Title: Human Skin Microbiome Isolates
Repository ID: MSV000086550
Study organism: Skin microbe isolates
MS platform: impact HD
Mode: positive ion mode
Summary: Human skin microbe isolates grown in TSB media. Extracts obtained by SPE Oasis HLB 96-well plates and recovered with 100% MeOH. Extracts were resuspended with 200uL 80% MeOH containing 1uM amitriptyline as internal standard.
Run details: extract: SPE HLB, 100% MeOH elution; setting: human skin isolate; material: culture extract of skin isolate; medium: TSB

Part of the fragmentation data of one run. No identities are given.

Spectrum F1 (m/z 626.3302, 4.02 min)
70.0266:116;86.0605:25;116.0398:155;183.1269:733;184.1300:86;188.0233:188;206.0357:244;207.0383:21;211.1243:491;212.1269:65;217.0526:21;229.1368:124;263.1225:26;273.1200:1000;274.1230:180;301.1166:551;302.1194:92;326.1953:132;327.1984:37;393.9659:20;398.1739:145;399.1773:41;478.9877:31;540.0034:24;541.0052:79;559.0176:27;622.0303:39;623.0312:682;624.0334:138

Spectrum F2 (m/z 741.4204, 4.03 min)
86.0604:34;116.0402:21;120.0504:23;183.1260:63;211.1238:65;227.0994:119;229.1359:133;231.1521:60;236.1223:27;244.1115:28;255.0970:478;256.1001:87;263.1234:27;283.0934:1000;284.0974:171;285.0990:22;326.1967:25;380.1520:915;381.1561:248;382.1563:33;388.1906:20;441.3014:26;465.2447:82;466.2472:32;493.2390:237;494.2416:76;495.2471:23;606.3298:32;607.3270:20

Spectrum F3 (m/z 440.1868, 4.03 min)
130.0210:24;167.0360:131;183.1280:22;185.0489:235;186.0519:30;195.0337:84;212.0618:38;213.0459:218;214.0495:31;224.0635:30;262.1195:34;266.1133:101;280.1299:1000;281.1332:220;282.1343:23;296.0888:43;308.1279:72

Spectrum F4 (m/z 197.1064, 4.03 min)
67.0147:51;70.0257:328;72.0428:111;91.0201:42;97.0438:48;98.0267:445;100.0424:136;107.0272:92;108.0358:252;111.9947:41;121.0453:119;124.0835:411;126.0047:45;126.0482:63;137.0416:45;141.1113:109;153.0419:197;154.0472:1000;155.0559:81;167.0484:41;169.1096:325;197.1053:537

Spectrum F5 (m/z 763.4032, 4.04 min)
70.0266:124;86.0600:86;116.0395:58;120.0501:83;129.0730:58;147.0499:118;169.1100:78;171.0526:49;183.1270:91;189.0662:70;197.1075:64;198.1062:41;199.0836:48;227.0842:108;229.1362:229;230.1449:38;244.1125:1000;245.1131:150;263.1229:110;325.1993:46;326.2000:105;344.1708:59;360.1809:61;361.1865:39;364.2090:46;422.2585:162;423.2609:59;440.2422:107;463.2833:117;464.2923:48;646.3220:48;664.3327:100;665.3343:44;745.3964:65;761.4191:37;763.4008:533

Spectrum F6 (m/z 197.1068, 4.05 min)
70.0259:254;72.0425:185;91.0213:44;98.0264:456;100.0442:76;108.0356:195;111.9958:50;112.9601:54;113.0404:45;121.0477:51;124.0825:434;125.0838:61;126.0005:54;126.0501:48;127.0563:89;128.0319:44;137.0426:76;141.1117:117;153.0397:131;154.0478:1000;155.0456:43;169.1105:354;170.1140:45;180.0774:82;197.1037:405

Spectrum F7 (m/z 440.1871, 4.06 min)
70.0263:43;84.0455:30;110.0399:43;116.0408:20;120.0499:35;129.0742:31;130.0205:25;136.0461:23;167.0370:96;183.1265:57;185.0482:247;186.0519:29;195.0334:66;211.1239:23;213.0456:211;214.0498:36;224.0642:30;229.1353:44;262.1192:28;267.1320:26;280.1301:1000;281.1328:267;306.1124:37;308.1286:66;324.1229:41

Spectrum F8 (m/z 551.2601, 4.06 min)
147.0500:44;167.0361:26;185.0488:57;195.0341:25;213.0463:67;244.1123:130;264.0975:73;280.1302:1000;281.1333:231;282.1358:22;292.0952:37;308.1267:316;309.1301:86

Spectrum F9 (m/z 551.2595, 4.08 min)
147.0498:51;167.0360:24;185.0492:58;195.0340:24;213.0460:74;244.1122:117;264.0979:75;280.1302:1000;281.1336:235;292.0942:38;308.1268:311;309.1295:80

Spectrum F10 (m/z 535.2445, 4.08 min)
70.0265:20;136.0480:19;184.1827:17;229.1365:18;263.1223:16;266.1132:15;280.1291:13;306.0798:14;324.1231:13;418.6897:13;419.1938:16;464.2248:13;477.7267:14;498.2246:14;499.2325:18;504.2266:47;504.7223:32;505.2241:15;511.2358:15;512.2377:16;512.7374:22;513.2333:93;513.7318:61;514.2347:31;517.2334:31;517.7328:28;520.2396:33;520.7397:29;521.2467:64;521.7476:30;526.2385:167;526.7387:118;527.2414:62;527.7404:19;533.3107:22;535.2445:1000

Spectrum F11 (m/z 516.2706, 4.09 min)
70.0267:78;87.0197:107;107.0169:50;119.0201:52;136.0476:908;137.0516:86;171.0517:61;184.1838:1000;185.1878:164;199.0868:164;209.1695:151;226.1995:52;227.0845:349;233.0742:149;245.0962:93;250.1034:110;261.0730:88;263.1234:52;278.1006:173;279.0841:75;296.1099:127;307.0795:74;314.1216:140;323.2205:59;327.2522:54;340.2508:66;366.1212:56;375.1205:69;379.1536:77;396.1811:53;396.2769:55;397.1647:128;414.1924:76;415.1782:75;432.2031:65;503.3224:57

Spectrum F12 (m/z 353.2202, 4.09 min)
70.0258:14;86.0249:16;105.0358:18;110.0393:20;116.0386:35;120.0536:21;129.0749:14;130.0380:18;130.0699:14;143.0583:16;147.0156:14;153.0776:14;158.0699:17;161.0726:15;175.0960:47;185.1086:30;193.0748:65;194.0977:13;197.0486:14;203.0830:29;208.0932:123;209.1004:13;254.1008:71;255.1113:21;259.1518:58;270.1697:27;273.0582:22;291.0738:28;292.0954:14;298.2256:25;310.1000:14;333.1976:12;335.2096:103;336.2099:29;351.2044:219;353.2197:1000

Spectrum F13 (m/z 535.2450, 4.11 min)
70.0259:28;129.0745:14;136.0469:18;184.1845:19;229.1369:24;263.1252:28;324.1250:21;352.1176:22;374.1032:18;490.2253:17;490.7258:15;495.7245:13;498.2266:21;499.2300:18;499.7357:16;503.7320:14;504.2267:52;504.7277:43;506.2381:14;512.2399:31;512.7344:30;513.2327:109;513.7361:49;514.2369:34;517.2335:33;517.7363:37;520.2377:37;520.7401:25;521.2457:73;521.7467:35;526.2392:187;526.7394:138;527.2391:55;527.7404:16;533.3049:24;535.2442:1000

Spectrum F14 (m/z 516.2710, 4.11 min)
70.0261:123;87.0199:76;107.0164:75;110.0396:74;116.0394:113;120.0490:66;136.0483:988;137.0513:130;146.0347:64;184.1837:1000;185.1875:159;199.0871:229;209.1704:215;217.1148:69;226.1987:65;227.0842:339;229.1345:90;233.0748:98;245.0992:182;250.1015:139;261.0741:78;263.1238:94;278.0991:139;296.1126:140;307.0801:85;314.1246:140;327.2551:63;340.2532:66;342.1687:72;366.1222:86;379.1584:75;392.1482:62;396.1795:72;397.1635:114;414.1882:100;455.2638:72

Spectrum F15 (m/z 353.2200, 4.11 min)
70.0271:38;84.0073:14;98.0628:16;98.9412:14;110.0402:36;116.0412:23;117.0300:13;120.0517:21;126.0618:16;130.0329:22;147.0176:14;158.0677:43;175.0940:21;185.1096:42;193.0183:14;195.1096:14;203.0859:26;208.0921:60;209.0948:25;211.0296:44;213.0502:16;229.0445:15;235.1466:16;237.1455:15;245.1240:15;249.0860:15;254.0996:73;259.1536:67;270.1700:17;292.0893:18;310.1076:34;333.1755:14;335.2077:110;336.2126:65;351.2043:165;353.2202:1000

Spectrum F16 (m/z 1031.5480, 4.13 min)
136.0464:69;183.1275:54;189.0632:52;199.0870:58;211.1240:92;227.0844:160;229.1368:168;244.1136:58;278.0993:49;279.0857:90;296.1081:50;314.1215:89;326.1971:95;327.2509:62;344.1706:88;383.2197:67;397.1615:69;441.3015:49;583.3193:52;617.3608:56;718.4119:51;754.4359:95;788.4287:52;979.4869:92;980.4897:68;995.5363:140;996.5131:223;997.4994:372;998.4985:234;999.5048:69;1003.5459:70;1013.5372:241;1014.5225:719;1015.5215:376;1016.5249:96;1031.5460:1000

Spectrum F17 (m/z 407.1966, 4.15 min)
70.0261:33;86.0600:33;110.0396:35;116.0404:39;120.0501:87;129.0732:33;130.0278:29;136.0467:43;144.0168:41;185.0486:23;197.1055:38;202.0214:24;211.1233:39;212.1288:26;215.1148:22;224.0638:23;231.1083:31;245.1085:22;262.0853:29;263.0638:36;267.0828:23;272.0897:25;280.1357:47;293.1127:22;301.1115:36;308.1149:25;310.1213:31;330.0751:30;333.1539:24;337.1474:23;350.1245:32;351.1312:162;372.1275:22;405.2208:121;405.2511:112;407.1968:1000

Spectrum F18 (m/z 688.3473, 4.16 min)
70.0265:57;116.0397:93;183.1268:393;184.1300:53;211.1240:389;212.1268:53;229.1366:114;240.0594:39;250.0441:24;268.0562:103;269.0609:25;326.1955:171;327.1987:40;335.1395:1000;336.1421:239;337.1432:23;363.1360:446;364.1385:122;460.1926:111;461.1975:45

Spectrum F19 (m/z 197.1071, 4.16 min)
70.0271:355;72.0421:89;91.0190:64;98.0264:428;100.0421:117;108.0354:81;109.0370:49;110.0287:59;111.9949:44;119.0596:51;124.0815:531;141.1109:192;152.0802:58;153.0390:143;154.0473:1000;169.1081:276;180.0803:53;197.1067:566

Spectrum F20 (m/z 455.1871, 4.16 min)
167.0355:113;185.0490:249;186.0530:26;195.0345:88;212.0631:115;213.0461:250;214.0503:35;262.1171:40;280.1299:1000;281.1335:237;282.1365:23;296.0901:321;297.0934:83;308.1266:62;324.0863:37

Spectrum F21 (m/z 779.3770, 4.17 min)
70.0263:133;84.0456:44;86.0619:51;116.0399:91;120.0514:80;127.0566:50;129.0734:85;136.0456:58;155.0591:66;171.0540:74;183.1270:115;195.0923:61;198.1066:48;211.1257:95;226.0997:155;227.0843:68;229.1343:277;230.0956:53;244.1141:98;245.1074:94;263.1236:87;280.1299:844;281.1335:184;308.1270:1000;308.1849:107;309.1305:250;310.1300:55;326.1991:135;341.1714:65;355.1518:72;360.1831:89;377.2056:48;455.2063:65;472.2382:168;542.2536:107;542.7541:58

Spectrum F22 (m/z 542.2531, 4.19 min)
70.0270:11;136.0474:15;198.2013:14;200.1196:11;215.1202:15;229.1357:12;263.1232:16;266.1120:16;280.1290:11;310.0704:11;403.6938:10;497.7377:10;502.7335:10;505.2361:12;511.2331:43;511.7327:31;513.2471:17;518.2433:14;519.7485:20;520.2411:102;520.7415:68;521.2451:16;521.7421:13;524.2417:24;524.7420:20;525.2389:12;527.2500:34;527.7491:23;528.2549:48;528.7557:29;529.2479:13;533.2478:158;533.7469:114;534.2469:56;534.7503:14;542.2528:1000

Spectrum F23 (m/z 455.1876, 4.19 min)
167.0362:110;185.0486:294;186.0532:31;195.0327:80;212.0617:106;213.0469:250;214.0491:36;262.1185:47;280.1298:1000;281.1336:226;282.1377:22;296.0907:200;297.0918:29;308.1266:58;324.0862:34

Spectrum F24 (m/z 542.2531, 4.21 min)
70.0268:11;136.0468:15;198.2005:11;229.1360:9;266.1124:13;306.0827:10;462.7319:9;484.7322:9;502.2289:11;505.2336:9;505.7348:9;506.2393:19;511.2343:45;511.7343:37;512.2368:15;512.7352:9;513.2431:10;518.2426:15;519.2504:16;519.7452:14;520.2397:109;520.7408:54;521.2415:20;524.2418:31;524.7419:27;525.2418:11;527.2463:32;527.7499:23;528.2536:59;528.7565:30;529.2554:18;533.2471:166;533.7469:126;534.2478:58;534.7452:15;542.2524:1000

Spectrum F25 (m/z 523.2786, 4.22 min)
70.0266:112;87.0199:89;107.0173:53;116.0390:51;119.0183:58;136.0476:847;137.0515:100;167.0581:46;171.0529:54;198.2007:1000;199.0865:178;199.2040:146;205.1757:45;223.1862:92;227.0845:307;233.0747:122;250.1022:128;261.0721:95;278.0994:191;279.0858:48;296.1120:119;314.1230:145;337.2379:54;341.2682:77;354.2664:84;375.1216:56;379.1532:46;392.1502:55;394.1193:48;396.1815:45;397.1638:107;410.2984:48;414.1910:72;415.1772:66;455.3167:48;521.3375:51

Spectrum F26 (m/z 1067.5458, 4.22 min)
533.2482:14;542.2532:446;542.7544:236;543.2549:103;543.7574:29;544.2538:11;993.5097:11;1009.4681:20;1010.5084:17;1011.5154:30;1012.5106:20;1027.5513:21;1028.5415:49;1029.5413:35;1039.4865:40;1040.4872:24;1045.5649:85;1046.5630:49;1047.5690:18;1064.5349:19;1065.0355:17;1065.5358:21;1067.5452:1000

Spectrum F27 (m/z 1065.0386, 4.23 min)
229.1376:21;360.1853:27;542.2534:1000;542.7546:528;543.2559:198;543.7549:64;544.7513:20;993.5099:22;1009.4874:28;1009.5389:39;1010.5236:54;1011.5140:115;1012.5158:63;1013.5212:36;1027.5542:98;1028.5405:240;1029.5409:123;1030.5476:44;1039.4774:83;1040.4934:33;1045.5621:492;1046.5685:278;1047.5704:89;1061.5875:25;1065.0371:140

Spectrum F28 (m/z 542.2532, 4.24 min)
70.0259:11;136.0478:19;198.2031:13;229.1363:11;266.1138:16;306.0794:11;476.2330:14;484.7396:14;502.2296:12;502.7253:13;505.2347:12;506.2402:16;511.2357:56;511.7326:33;512.2350:13;513.2459:12;518.2395:14;519.2458:26;519.7444:24;520.2391:96;520.7419:68;521.2419:26;524.2431:29;524.7398:26;525.2404:15;527.2477:45;527.7468:30;528.2568:64;528.7574:47;529.2596:11;533.2471:161;533.7476:126;534.2474:55;534.7477:20;535.2524:10;542.2520:1000

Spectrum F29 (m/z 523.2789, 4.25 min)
70.0263:85;74.0216:49;87.0201:97;102.0209:49;116.0392:47;136.0480:803;137.0504:114;140.0425:47;143.0555:55;161.0667:46;167.0575:50;195.0557:54;198.2006:1000;199.0867:142;199.2037:160;223.1878:80;227.0843:253;233.0756:107;234.0777:46;250.1031:132;261.0705:100;278.0986:179;279.0870:66;280.1303:106;296.1122:111;307.0793:61;314.1203:81;318.6880:51;341.2713:50;354.2611:60;379.1530:65;397.1634:121;414.1896:80;432.2004:57;455.3174:63;521.3375:92

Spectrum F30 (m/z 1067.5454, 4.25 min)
198.2010:7;199.0864:7;211.1246:10;213.1009:8;227.0825:9;229.1357:16;244.1136:8;326.1964:12;344.1711:8;360.1829:8;533.2488:19;533.7492:7;542.2540:299;542.7535:184;543.2550:65;543.7601:21;544.2537:7;583.3260:7;1009.4800:13;1009.5638:9;1010.5175:13;1011.5090:20;1012.5110:12;1027.5546:12;1028.5334:42;1029.5397:20;1030.5360:8;1039.4802:30;1040.4810:19;1045.5631:52;1046.5671:28;1047.5614:16;1064.5326:8;1065.0302:10;1065.5457:13;1067.5441:1000

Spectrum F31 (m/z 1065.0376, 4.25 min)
189.0672:34;199.0857:30;211.1227:41;229.1367:137;244.1099:31;245.0979:48;326.1923:59;341.1316:31;344.1714:53;360.1810:55;440.2447:49;533.2524:33;542.2511:1000;542.7536:479;543.2530:163;543.7604:68;544.2570:31;707.4364:40;733.3005:30;768.4398:33;1010.5229:57;1011.5135:67;1012.5201:40;1013.5432:31;1027.5592:127;1028.5315:192;1029.5427:120;1030.5551:30;1039.4723:74;1040.4840:36;1044.5038:33;1045.5642:362;1046.5709:157;1047.5670:33;1061.6456:31;1065.0309:74

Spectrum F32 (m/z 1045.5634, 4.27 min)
198.2014:56;227.0842:126;229.1373:76;244.1113:56;278.1020:48;279.0844:54;296.1100:62;314.1259:86;341.2689:47;397.1657:82;507.3243:52;517.3369:44;542.2504:71;618.3840:50;631.3830:49;732.4343:55;751.4247:51;768.4529:107;769.4549:51;784.4310:53;983.5190:49;992.5167:70;993.5105:122;994.5070:65;1000.5361:45;1009.5434:212;1010.5317:254;1011.5116:506;1012.5196:200;1013.5188:102;1017.5726:85;1027.5486:269;1028.5385:750;1029.5411:387;1030.5376:145;1045.5637:1000

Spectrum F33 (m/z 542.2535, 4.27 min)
70.0263:37;120.0501:51;129.0734:28;211.1253:23;215.1192:65;229.1368:33;263.1247:50;266.1118:80;280.1294:147;281.1336:28;294.1096:29;308.1285:89;391.1979:91;392.2109:28;477.7279:34;502.7244:23;506.2365:27;510.7429:29;511.2355:50;511.7340:48;518.2391:49;519.2476:25;519.7441:33;520.2415:91;520.7402:98;521.2423:33;524.2437:32;527.2494:46;527.7454:26;528.2528:46;528.7581:50;533.2477:135;533.7505:177;534.2468:87;534.7430:25;542.2530:1000

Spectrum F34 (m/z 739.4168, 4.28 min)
70.0262:52;116.0389:24;183.1271:166;188.0235:21;206.0366:36;211.1245:109;229.1362:1000;230.1400:132;231.1424:20;264.0997:27;273.1203:277;274.1254:42;292.0919:26;301.1170:335;302.1208:71;398.1732:189;399.1790:53;439.2858:81;440.2902:25;511.2638:28;644.0112:48

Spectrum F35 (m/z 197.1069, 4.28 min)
70.0262:273;72.0426:281;98.0266:446;99.0333:49;100.0409:105;111.9954:89;124.0818:647;124.9880:65;126.0473:79;130.9706:104;137.0432:113;141.1102:133;152.0822:57;153.0380:210;154.0480:1000;155.0186:51;155.0506:78;158.0054:47;169.1091:377;179.0939:61;180.0783:70;197.1068:527

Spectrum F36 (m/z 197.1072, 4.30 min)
70.0264:294;71.0324:42;72.0417:68;96.0107:55;98.0264:617;98.9410:54;100.0407:54;109.0439:55;111.9958:52;124.0823:609;130.9705:60;135.0645:43;141.1112:245;152.0795:93;153.0402:189;154.0481:1000;155.0497:125;169.1083:237;170.1154:43;195.0920:81;197.1076:402

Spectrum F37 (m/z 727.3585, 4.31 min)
70.0263:26;116.0394:78;183.1266:400;184.1295:55;211.1239:461;212.1276:58;229.1360:82;261.0614:34;307.0702:100;326.1965:183;327.2019:54;374.1522:1000;375.1552:244;376.1594:26;402.1488:402;403.1507:105;499.2041:71;500.2083:34

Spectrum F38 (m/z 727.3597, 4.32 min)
70.0264:34;116.0402:83;183.1263:402;184.1293:49;211.1240:432;212.1283:67;229.1364:69;261.0638:21;279.0718:22;289.0591:27;307.0698:112;308.0761:22;326.1958:177;327.1975:38;374.1524:1000;375.1552:233;376.1587:27;402.1488:364;403.1502:112;499.2031:67

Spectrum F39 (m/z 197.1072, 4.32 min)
70.0264:401;72.0422:216;91.0214:62;98.0267:661;98.9420:79;100.0421:193;109.0440:71;109.0683:55;111.9957:124;124.0828:544;125.0407:48;126.0492:112;135.0625:58;141.1120:75;152.0794:60;153.0396:153;154.0480:1000;155.0482:53;169.1105:327;180.0782:95;197.1071:458

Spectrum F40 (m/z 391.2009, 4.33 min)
70.0247:64;129.0736:37;130.9713:39;148.9852:49;167.0560:25;213.0512:27;221.0908:30;280.1312:34;297.1201:25;347.1699:29;389.2124:1000
